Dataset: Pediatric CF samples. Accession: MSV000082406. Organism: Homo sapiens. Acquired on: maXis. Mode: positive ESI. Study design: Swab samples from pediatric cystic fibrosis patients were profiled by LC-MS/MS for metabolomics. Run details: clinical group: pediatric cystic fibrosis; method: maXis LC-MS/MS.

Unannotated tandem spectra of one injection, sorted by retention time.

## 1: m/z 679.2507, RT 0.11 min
#peak_mz	intensity
337.1031	0.63
337.1413	0.04
338.1076	0.09
365.1350	1.00
366.1375	0.22

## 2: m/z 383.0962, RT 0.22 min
#peak_mz	intensity
105.0332	0.59
106.0375	0.09
149.0600	1.00
150.0632	0.09
163.0243	0.05
181.0276	0.07
199.0444	0.35
200.0478	0.11
207.0494	0.10
215.0223	0.06
225.0623	0.18
333.2448	0.08
355.1106	0.05
357.0921	0.05
383.0961	0.08

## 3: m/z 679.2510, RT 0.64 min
#peak_mz	intensity
337.1025	0.47
338.1073	0.07
339.1079	0.03
365.1343	1.00
366.1389	0.18
367.1443	0.03

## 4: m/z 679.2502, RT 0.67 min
#peak_mz	intensity
243.0996	0.03
337.1032	0.45
338.1025	0.10
365.1355	1.00
366.1403	0.22
367.1374	0.02

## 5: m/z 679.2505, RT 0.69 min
#peak_mz	intensity
163.0777	0.02
243.1010	0.02
337.1044	0.52
338.1085	0.14
339.1125	0.03
365.1355	1.00
366.1396	0.17

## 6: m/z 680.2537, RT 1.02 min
#peak_mz	intensity
243.0929	0.02
337.1058	0.56
337.1775	0.02
338.1089	0.14
339.1110	0.02
365.1346	1.00
366.1383	0.26
367.1399	0.04

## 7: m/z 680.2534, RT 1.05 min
#peak_mz	intensity
243.0970	0.02
337.1024	0.55
338.1080	0.07
364.1235	0.02
365.1358	1.00
366.1373	0.27
367.1425	0.06

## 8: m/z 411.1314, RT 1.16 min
#peak_mz	intensity
82.9801	0.09
105.0337	1.00
123.1152	0.10
149.0580	0.44
163.0715	0.19
199.0445	0.16
200.0430	0.10
201.0189	0.11
215.0234	0.23
217.0415	0.09
221.0677	0.09
238.9980	0.12
250.9301	0.11
283.0256	0.13
313.2013	0.15
328.8941	0.08
331.2126	0.47
332.2143	0.17
333.2440	0.18
339.2219	0.12
349.2267	0.12
361.2879	0.11

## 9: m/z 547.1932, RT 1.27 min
#peak_mz	intensity
163.0738	0.03
215.0193	0.03
221.0635	0.04
232.9126	0.03
233.0790	0.16
257.0226	0.04
259.8874	0.02
271.0201	0.02
296.9326	0.04
337.1037	1.00
338.1047	0.14
339.1038	0.02
347.1045	0.02
408.0627	0.03
410.8582	0.03
430.8080	0.03
459.1111	0.03
464.8254	0.03
468.9152	0.02
507.0209	0.03

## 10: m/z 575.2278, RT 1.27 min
#peak_mz	intensity
150.0634	0.06
163.0736	0.06
197.0052	0.06
233.0851	0.09
235.0817	0.05
243.0914	0.05
245.0585	0.07
261.1070	0.15
324.0775	0.06
337.1039	1.00
338.1067	0.05
361.0500	0.05
362.9603	0.05
365.1351	0.47
366.1393	0.20
378.9404	0.05
405.8715	0.05
417.0834	0.06
420.0612	0.05
464.8414	0.05
476.0811	0.05
508.9031	0.05

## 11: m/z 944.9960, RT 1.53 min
#peak_mz	intensity
95.0137	0.36
183.1040	0.20
337.1027	0.33
365.1300	0.55
491.1225	0.19
597.7426	0.24
625.7491	0.25
735.2651	0.25
779.5800	0.21
797.7929	0.18
847.9200	0.19
859.7153	0.18
945.0005	1.00

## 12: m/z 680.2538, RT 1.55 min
#peak_mz	intensity
337.1036	0.50
338.1006	0.09
365.1361	1.00
365.2371	0.02
366.1394	0.15
367.1389	0.03
633.4692	0.02

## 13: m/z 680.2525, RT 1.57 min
#peak_mz	intensity
243.0911	0.03
337.1029	0.47
338.1042	0.12
365.1351	1.00
366.1359	0.28
367.1374	0.03
391.9287	0.03

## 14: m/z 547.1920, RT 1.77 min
#peak_mz	intensity
199.0967	0.03
231.0599	0.03
233.0771	0.18
234.0793	0.02
252.1243	0.03
285.0822	0.02
297.9632	0.03
337.1046	1.00
338.1102	0.11
339.1063	0.03
365.1402	0.04
365.8354	0.02
377.0195	0.02
383.0139	0.04
389.0359	0.03
415.0258	0.03
430.8002	0.02
439.5229	0.04
444.8944	0.02
447.9156	0.03
486.7587	0.03
490.3174	0.03

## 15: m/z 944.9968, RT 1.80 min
#peak_mz	intensity
157.0858	1.00
181.0799	0.78
209.0807	0.83
233.0751	0.96
337.1067	0.71
353.0853	0.52
452.7893	0.54
578.0851	0.54
594.8801	0.52
750.9012	0.69
784.9556	0.67
941.1541	0.54

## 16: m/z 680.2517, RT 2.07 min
#peak_mz	intensity
233.0756	0.02
309.1298	0.02
337.1046	0.50
338.1105	0.11
365.1346	1.00
366.1371	0.13
367.1427	0.03
368.1499	0.03
524.7793	0.02
621.3748	0.02

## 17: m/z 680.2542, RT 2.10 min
#peak_mz	intensity
337.1033	0.60
338.1044	0.08
365.1365	1.00
366.1418	0.18
367.1390	0.02
568.6998	0.03

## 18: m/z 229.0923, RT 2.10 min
#peak_mz	intensity
105.0327	0.33
106.0364	0.07
129.0436	0.08
136.9258	0.07
142.0577	0.09
143.1030	0.07
147.0519	0.12
149.0599	1.00
153.0416	0.09
159.1006	0.08
160.9913	0.16
165.0741	0.07
172.9466	0.07
185.1041	0.07
191.9276	0.08
197.0080	0.23
198.0255	0.07
201.1107	0.07
215.0186	0.32
219.0470	0.09
220.8680	0.10
226.9295	0.08

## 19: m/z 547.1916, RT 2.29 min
#peak_mz	intensity
233.0801	0.10
234.0788	0.05
265.1370	0.03
285.0641	0.02
295.0865	0.03
337.1036	1.00
338.1021	0.18
360.8510	0.04
365.1320	0.03
370.9754	0.03
399.0944	0.03
406.0025	0.02
429.6958	0.04
432.9615	0.03
462.0271	0.03
475.1001	0.02
488.5186	0.03
503.1502	0.03

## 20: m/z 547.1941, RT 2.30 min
#peak_mz	intensity
215.0674	0.06
233.0787	0.17
269.0363	0.04
270.0906	0.05
337.1051	1.00
338.1108	0.29
339.1045	0.05
347.0263	0.05
360.0315	0.04
371.0602	0.06
374.8983	0.04
387.9906	0.05
398.7237	0.07
410.9134	0.06
413.0210	0.05
472.8788	0.05
480.8977	0.05
545.3693	0.04

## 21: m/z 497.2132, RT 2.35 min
#peak_mz	intensity
137.0583	0.08
149.0588	0.16
220.0302	0.05
223.0706	0.07
261.1013	0.07
268.1061	0.07
280.9700	0.08
285.0585	0.06
319.1694	0.06
337.1049	1.00
338.1002	0.09
363.8993	0.06
382.0989	0.08
432.9757	0.07
440.3163	0.06
441.8282	0.07
454.9299	0.09
460.2208	0.07
462.8079	0.12
479.0798	0.07

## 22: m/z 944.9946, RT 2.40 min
#peak_mz	intensity
183.0984	0.34
233.0815	0.34
325.1969	0.23
337.1057	0.58
353.0721	0.35
491.0309	0.21
553.7167	0.21
603.0672	0.25
609.0178	0.22
798.4106	0.22
945.0045	1.00

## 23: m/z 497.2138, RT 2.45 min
#peak_mz	intensity
149.0610	0.13
163.0730	0.06
181.0865	0.09
185.0512	0.06
213.9682	0.05
215.0226	0.07
217.0202	0.09
227.0685	0.06
292.8859	0.07
295.0433	0.06
300.8400	0.06
303.0273	0.07
337.1047	1.00
338.1066	0.23
357.0315	0.05
365.1283	0.06
433.3600	0.05
457.2107	0.05

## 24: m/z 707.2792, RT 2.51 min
#peak_mz	intensity
183.0949	0.05
205.0433	0.07
235.0568	0.05
255.1182	0.05
337.1047	0.11
365.1346	1.00
366.1424	0.22
368.1481	0.04
376.0697	0.06
410.0516	0.06
418.9794	0.06
460.1385	0.04
474.7838	0.05
498.9829	0.05
507.6533	0.05
550.4980	0.05
559.0239	0.04
577.7826	0.05
577.9721	0.05

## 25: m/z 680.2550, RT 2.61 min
#peak_mz	intensity
337.1042	0.36
338.1037	0.04
365.1356	1.00
366.1379	0.23
367.1453	0.05

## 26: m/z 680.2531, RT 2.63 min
#peak_mz	intensity
337.1031	0.46
338.1065	0.10
339.1110	0.03
365.1357	1.00
366.1404	0.17

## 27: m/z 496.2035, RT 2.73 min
#peak_mz	intensity
123.0477	0.09
139.0388	0.06
163.0778	0.06
185.0823	0.06
209.0696	0.14
217.0235	0.06
248.0697	0.06
261.1118	0.06
268.0299	0.07
271.1103	0.07
283.0427	0.06
293.0735	0.06
296.1792	0.05
319.9435	0.07
333.0295	0.09
333.2393	0.06
337.1044	1.00
337.1608	0.06
338.0513	0.06
338.1059	0.17
420.6648	0.06
448.8539	0.06

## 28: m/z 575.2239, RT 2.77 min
#peak_mz	intensity
125.0531	0.05
137.0555	0.05
189.0130	0.06
223.0865	0.05
258.0399	0.06
261.1064	0.33
263.1162	0.05
264.0855	0.05
282.0068	0.05
294.0287	0.08
337.1034	1.00
338.1091	0.18
341.0131	0.05
365.1325	0.66
366.1360	0.22
366.7090	0.06
367.1486	0.08
382.9658	0.06
386.4744	0.05
415.4145	0.05
500.1004	0.06
512.0712	0.05

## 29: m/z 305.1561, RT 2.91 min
#peak_mz	intensity
105.0302	0.11
121.0139	0.10
123.0465	0.09
136.0489	0.10
163.0259	0.09
173.0303	0.09
176.9042	0.09
195.0792	0.23
201.0472	0.14
202.0137	0.21
202.0977	0.10
203.0692	0.08
213.0928	0.12
215.0220	0.09
217.0984	0.10
219.0539	0.09
232.9623	0.08
241.0840	0.11
243.0590	0.09
286.1807	0.09
303.1810	0.13
305.1567	1.00

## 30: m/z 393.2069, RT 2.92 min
#peak_mz	intensity
105.0377	0.14
106.0678	0.10
109.1167	0.12
120.9966	0.08
121.0637	0.10
125.0602	0.08
139.0378	0.08
167.0708	0.08
192.0710	0.09
197.0531	0.11
201.0439	0.10
203.0677	0.12
223.0964	0.12
226.9459	0.09
233.0771	0.14
253.0246	0.12
258.0980	0.09
261.0291	0.09
263.0283	0.09
274.9841	0.08
347.1748	0.09
393.2080	1.00

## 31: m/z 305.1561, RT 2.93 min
#peak_mz	intensity
77.0393	0.05
97.0079	0.04
131.0271	0.04
137.0317	0.04
137.0604	0.11
139.0809	0.04
145.0171	0.06
145.0439	0.05
154.0710	0.04
157.0610	0.04
178.9981	0.05
197.0152	0.04
197.0512	0.04
217.1057	0.04
218.9665	0.04
240.0624	0.07
243.0867	0.05
246.0673	0.04
263.1158	0.04
272.0917	0.04
273.0141	0.04
305.1566	1.00

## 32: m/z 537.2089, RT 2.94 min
#peak_mz	intensity
144.0834	0.02
165.0537	0.02
171.0206	0.02
181.0476	0.03
225.1106	0.04
257.1122	0.03
272.9919	0.03
285.1068	0.02
289.0944	0.03
301.1423	0.02
303.0859	0.11
304.0775	0.03
337.1054	1.00
338.1046	0.23
339.1051	0.06
359.2586	0.02
365.1344	0.03
366.1422	0.02
367.1397	0.04
421.1391	0.02
516.1254	0.02
521.1697	0.02

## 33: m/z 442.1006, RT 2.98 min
#peak_mz	intensity
98.9811	0.24
140.0377	0.19
206.0404	0.19
207.0975	0.25
223.0917	0.27
227.0159	0.19
233.0762	1.00
234.9622	0.18
239.0547	0.20
243.0424	0.30
249.0496	0.22
285.0940	0.19
291.0826	0.33
334.9900	0.21
340.0619	0.17
341.0953	0.19
343.1012	0.18
349.1327	0.23
381.0473	0.19
397.1147	0.18
422.1980	0.20
423.1952	0.17

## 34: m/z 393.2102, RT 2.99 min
#peak_mz	intensity
153.0429	0.63
157.0923	0.53
161.0630	0.93
167.0711	1.00
169.0517	0.54
184.0383	0.68
185.0535	0.52
199.0464	0.76
203.0586	0.48
209.2658	0.54
213.1150	0.52
215.0300	0.76
219.0145	0.50
223.0885	0.49
225.1187	0.50
239.0667	0.50
248.0566	0.48
253.0450	0.58
260.0566	0.66
263.1203	0.48
293.0605	0.50
388.2891	0.60

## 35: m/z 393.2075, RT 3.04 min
#peak_mz	intensity
92.0563	0.05
141.0565	0.06
149.0237	0.05
164.0954	0.05
168.0691	0.05
178.0589	0.06
180.0389	0.05
181.0532	0.05
182.0356	0.06
195.1004	0.05
201.0472	0.05
203.0587	0.06
206.9843	0.07
218.9997	0.05
225.1031	0.07
259.0093	0.12
296.0810	0.05
325.9996	0.06
333.9852	0.05
340.0160	0.05
345.2344	0.06
393.2103	1.00

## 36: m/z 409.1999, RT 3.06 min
#peak_mz	intensity
105.0365	0.06
110.9773	0.06
153.0546	0.08
169.0190	0.07
174.0507	0.06
175.0371	0.08
181.0372	0.06
195.1343	0.06
200.0512	0.09
223.0965	0.06
233.0688	0.12
255.1093	0.13
265.0985	0.07
267.0891	0.06
275.0471	0.07
288.1017	0.07
293.0869	0.07
327.9635	0.06
357.1346	0.07
391.1928	1.00
392.1813	0.14
407.1830	0.07

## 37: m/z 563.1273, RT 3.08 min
#peak_mz	intensity
177.0106	0.05
185.0119	0.06
185.0800	0.05
219.0158	0.07
237.0328	0.06
251.1235	1.00
252.1239	0.09
295.0839	0.07
301.0609	0.05
313.0573	0.07
316.0334	0.04
317.0922	0.05
333.0399	0.04
337.1023	0.23
338.1100	0.06
365.1412	0.09
403.0945	0.14
427.0862	0.08
445.1001	0.07
517.1260	0.29
535.1301	0.05
536.1434	0.05

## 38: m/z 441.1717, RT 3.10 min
#peak_mz	intensity
110.0565	0.07
149.0582	0.12
152.0557	0.09
185.0417	0.08
185.0779	0.13
200.0195	0.07
201.0765	0.11
205.0857	0.12
216.1293	0.07
218.0901	0.07
219.0685	0.07
241.1356	0.11
244.0748	0.11
251.0711	0.08
251.1253	0.10
253.1395	0.12
267.0850	0.14
276.1071	0.07
339.1061	0.07
438.2347	0.10
439.2360	0.14
441.1710	1.00

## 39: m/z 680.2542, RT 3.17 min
#peak_mz	intensity
337.1016	0.41
338.1080	0.08
339.1029	0.02
365.1340	1.00
366.1376	0.23
367.1367	0.02

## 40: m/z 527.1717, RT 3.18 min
#peak_mz	intensity
182.0332	0.09
220.0740	0.12
221.0756	0.13
221.1002	0.09
225.0447	0.09
244.9682	0.12
253.0917	0.15
283.1552	0.15
285.0659	0.10
305.1075	0.09
324.1703	0.09
325.0661	0.12
325.1208	0.10
325.1673	0.09
329.0762	0.14
337.0999	0.12
338.1141	0.17
416.0673	0.09
465.1698	0.35
467.2124	0.10
525.2886	1.00
527.1744	0.62

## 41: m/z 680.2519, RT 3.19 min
#peak_mz	intensity
337.1034	0.41
338.1088	0.09
365.1349	1.00
366.1392	0.29
367.1472	0.02

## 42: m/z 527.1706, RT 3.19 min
#peak_mz	intensity
142.0876	0.10
181.0482	0.19
213.0397	0.08
214.9145	0.08
215.0925	0.14
227.1005	0.08
261.0349	0.08
267.1589	0.10
283.0967	0.20
283.1539	0.20
285.1601	0.08
321.1007	0.09
337.1057	0.15
338.1209	0.10
349.0762	0.12
357.1396	0.11
365.1161	0.09
383.2080	0.10
409.1754	0.12
465.1681	0.10
525.2881	1.00
527.1706	0.29

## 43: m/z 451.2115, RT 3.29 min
#peak_mz	intensity
121.0660	0.07
149.0215	0.07
151.0722	0.12
203.1055	0.07
215.0797	0.09
225.0666	0.08
231.0863	0.08
239.1349	0.09
240.0299	0.07
246.0836	0.07
251.1261	0.07
265.1420	0.09
267.1129	0.07
285.0612	0.08
306.2243	0.07
325.0907	0.07
345.1530	0.08
373.0948	0.07
393.2126	0.24
396.1891	0.07
405.1744	0.08
451.2124	1.00

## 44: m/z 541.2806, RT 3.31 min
#peak_mz	intensity
136.0163	0.08
195.0989	0.10
199.0750	0.10
215.0210	0.11
235.0971	0.11
267.1520	0.11
271.1116	0.08
281.1484	0.08
283.1509	0.12
297.1745	0.07
301.0676	0.06
329.0892	0.06
337.1100	0.18
338.1032	0.11
377.0163	0.06
481.1634	0.07
481.2536	0.12
523.2709	0.56
524.2764	0.09
539.1773	0.07
539.2582	0.08
541.2802	1.00

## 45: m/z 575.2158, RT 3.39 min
#peak_mz	intensity
124.0932	0.06
167.0651	0.06
233.0912	0.08
243.1198	0.06
256.9625	0.05
261.1042	0.14
262.1086	0.13
263.0944	0.07
267.1326	0.08
283.1454	0.05
291.1261	0.05
337.1018	0.75
338.1028	0.10
361.0803	0.06
365.1369	1.00
366.1408	0.12
397.0495	0.05
398.9867	0.05
451.9585	0.08
515.2126	0.06
560.1954	0.05
575.2079	0.32

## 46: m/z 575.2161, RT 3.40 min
#peak_mz	intensity
181.0506	0.22
190.1052	0.06
197.0690	0.09
207.1029	0.10
211.0986	0.07
213.0486	0.06
249.1090	0.06
261.1095	0.42
262.0798	0.07
265.0367	0.07
265.1371	0.13
301.0758	0.07
307.1109	0.06
318.6770	0.07
323.1330	0.07
337.1036	0.95
338.1048	0.21
348.1210	0.06
365.1369	1.00
366.1410	0.27
367.1573	0.07
575.2083	0.48

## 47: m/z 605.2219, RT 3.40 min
#peak_mz	intensity
163.0750	0.13
235.0862	0.10
249.1144	0.18
261.1103	0.17
265.1418	0.18
267.1178	0.10
291.1205	0.38
293.0914	0.13
293.1368	0.18
293.1759	0.09
293.2438	0.09
295.1474	0.09
304.0672	0.11
337.1012	0.45
338.1002	0.11
364.1399	0.10
365.1349	0.82
365.3174	0.09
366.1434	0.21
423.0323	0.10
502.9047	0.09
605.2236	1.00

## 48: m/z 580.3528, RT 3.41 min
#peak_mz	intensity
149.0561	0.06
167.0667	0.09
181.0491	0.08
207.0951	0.10
233.0819	0.10
235.0823	0.05
263.0701	0.06
265.0996	0.11
265.1416	0.48
267.1234	0.16
267.1555	0.47
268.1549	0.10
283.0548	0.05
286.0804	0.07
293.1319	0.05
323.1508	0.05
337.1028	1.00
338.1096	0.25
339.1061	0.06
365.1317	0.12
387.1357	0.11
477.1416	0.05

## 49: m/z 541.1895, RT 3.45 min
#peak_mz	intensity
181.0476	0.10
219.1050	0.15
231.0507	0.13
233.0803	0.09
249.0643	0.08
267.0536	0.08
275.1280	0.15
279.1201	0.07
281.1425	0.11
295.1013	0.10
295.1546	0.10
311.0119	0.08
337.1054	0.18
338.1276	0.07
365.1364	0.13
368.9928	0.07
371.1480	0.07
383.1308	0.09
481.2634	0.20
539.2116	0.09
539.2682	1.00
541.1927	0.20

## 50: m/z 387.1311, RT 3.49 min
#peak_mz	intensity
123.0424	0.09
135.0112	0.08
145.1034	0.09
159.0825	0.09
171.0283	0.07
175.0332	0.13
177.0412	0.09
187.0585	0.12
195.0340	0.15
213.0456	0.41
216.0456	0.08
229.0427	0.07
231.0554	1.00
237.8884	0.07
244.0794	0.07
247.0258	0.13
249.0638	0.43
253.0901	0.08
267.1332	0.07
275.1054	0.07
325.2842	0.08
335.1127	0.08

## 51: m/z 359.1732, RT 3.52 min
#peak_mz	intensity
91.0606	0.06
105.0337	1.00
106.0404	0.08
109.1130	0.06
142.0264	0.06
147.0417	0.05
163.0752	0.40
164.0767	0.12
181.0482	0.25
197.0733	0.09
199.0622	0.20
205.0907	0.06
215.0762	0.06
217.0338	0.05
217.0698	0.09
219.1209	0.10
233.0663	0.16
233.0894	0.18
235.0896	0.13
241.0820	0.05
249.0641	0.05
257.0382	0.05

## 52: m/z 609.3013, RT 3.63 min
#peak_mz	intensity
249.1091	0.02
267.1562	1.00
268.1607	0.13
269.1573	0.05
293.1318	0.02
295.1463	0.03
337.1001	0.08
365.1335	0.17
366.1385	0.05

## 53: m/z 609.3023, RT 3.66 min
#peak_mz	intensity
160.0398	0.03
181.0497	0.04
265.1389	0.04
267.1556	1.00
268.1593	0.07
269.1620	0.03
293.1371	0.10
295.1504	0.02
309.1656	0.03
328.0562	0.02
337.1013	0.07
338.1016	0.04
349.1039	0.02
365.1360	0.27
366.1312	0.03
367.2137	0.02

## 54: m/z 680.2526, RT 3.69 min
#peak_mz	intensity
181.0491	0.03
337.1039	0.52
338.1054	0.08
339.1071	0.04
365.1343	1.00
366.1386	0.28
367.1369	0.03

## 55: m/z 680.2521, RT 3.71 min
#peak_mz	intensity
133.0866	0.02
337.1028	0.45
338.1086	0.11
339.1138	0.03
365.1344	1.00
366.1379	0.19
367.1366	0.03
367.2111	0.03

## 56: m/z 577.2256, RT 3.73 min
#peak_mz	intensity
115.0638	0.04
149.0590	0.10
167.0764	0.04
225.1473	0.05
233.0775	0.05
246.0542	0.05
261.1087	0.13
263.1230	0.17
265.1415	0.30
266.1397	0.04
267.1530	0.05
279.1299	0.04
287.0582	0.05
293.1331	0.05
337.1033	1.00
338.1107	0.07
339.1048	0.04
365.1332	0.77
366.1394	0.13
416.9078	0.05
575.2079	0.09
577.2203	0.55

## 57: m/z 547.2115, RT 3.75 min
#peak_mz	intensity
137.0594	0.03
158.9932	0.04
227.0576	0.04
233.0786	0.12
235.0538	0.02
235.1373	0.03
237.1447	0.02
265.1392	0.07
267.1499	0.06
270.0779	0.03
285.1217	0.14
286.1349	0.03
303.1260	0.04
305.1340	0.03
307.1521	0.09
309.1653	0.02
337.1035	1.00
338.1068	0.17
339.1169	0.03
452.1878	0.03
545.1992	0.04
547.2168	0.38

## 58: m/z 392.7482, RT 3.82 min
#peak_mz	intensity
133.0647	0.45
133.0837	0.59
139.0381	0.64
155.0689	0.48
167.0692	1.00
177.0662	0.51
181.0466	0.61
193.0774	0.46
195.0283	0.50
198.0760	0.54
215.0230	0.67
247.0900	0.44
263.1171	0.72
264.0220	0.52
285.0566	0.57
310.1496	0.50
313.0984	0.44
333.0743	0.65
359.3062	0.45
361.0962	0.50
377.1499	0.58
391.1677	0.49

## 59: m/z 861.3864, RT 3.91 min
#peak_mz	intensity
149.0980	0.04
231.1426	0.05
337.0934	0.05
353.2121	0.05
381.1533	0.04
391.1667	0.04
401.1541	0.04
451.1506	0.08
507.0980	0.04
536.9561	0.04
588.8726	0.04
642.2241	0.05
656.6207	0.05
658.2886	0.04
672.1224	0.05
675.1501	0.07
703.1492	0.04
749.2423	0.04
766.1370	0.05
857.3876	0.06
859.3994	0.04
861.3843	1.00

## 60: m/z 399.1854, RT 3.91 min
#peak_mz	intensity
173.0653	0.03
185.1060	0.03
191.0748	0.08
192.0781	0.02
193.0711	0.21
194.0711	0.04
203.1103	0.04
211.0906	0.64
212.0873	0.06
213.0771	0.04
229.0914	1.00
230.0933	0.24
231.0887	0.13
245.0685	0.04
247.1014	0.79
248.1027	0.21
249.1021	0.11
263.0785	0.05
381.1732	0.10
383.1694	0.02
399.1834	0.17

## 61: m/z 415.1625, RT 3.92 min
#peak_mz	intensity
153.0209	0.03
171.0316	0.03
189.0428	0.09
201.0406	0.03
207.0507	0.02
209.0475	0.14
227.0587	0.46
228.0609	0.04
229.0943	0.02
233.0637	0.02
245.0691	1.00
246.0730	0.06
263.0801	0.68
264.0826	0.09
281.0908	0.06

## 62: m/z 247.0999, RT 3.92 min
#peak_mz	intensity
121.0342	0.15
147.0502	0.13
155.0528	0.30
157.0446	0.13
157.0714	0.14
159.0439	0.11
160.0480	0.10
173.0649	0.53
174.0683	0.10
175.0592	0.22
175.0790	0.23
181.0598	0.13
191.0761	1.00
192.0750	0.23
193.0754	0.19
199.0838	0.18
203.0763	0.17
211.0803	0.69
212.0852	0.21
229.0924	0.88
230.0981	0.31
247.1038	0.14

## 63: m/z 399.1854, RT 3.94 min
#peak_mz	intensity
155.0574	0.02
173.0675	0.04
175.0801	0.02
191.0762	0.11
192.0767	0.03
193.0710	0.11
194.0730	0.05
203.0731	0.02
211.0904	0.78
212.0909	0.07
213.0786	0.04
229.0913	1.00
230.0949	0.23
231.0918	0.09
247.1015	0.83
248.1039	0.14
249.1007	0.10
337.1793	0.02
381.1742	0.14
382.1729	0.03
383.1695	0.02
399.1861	0.16
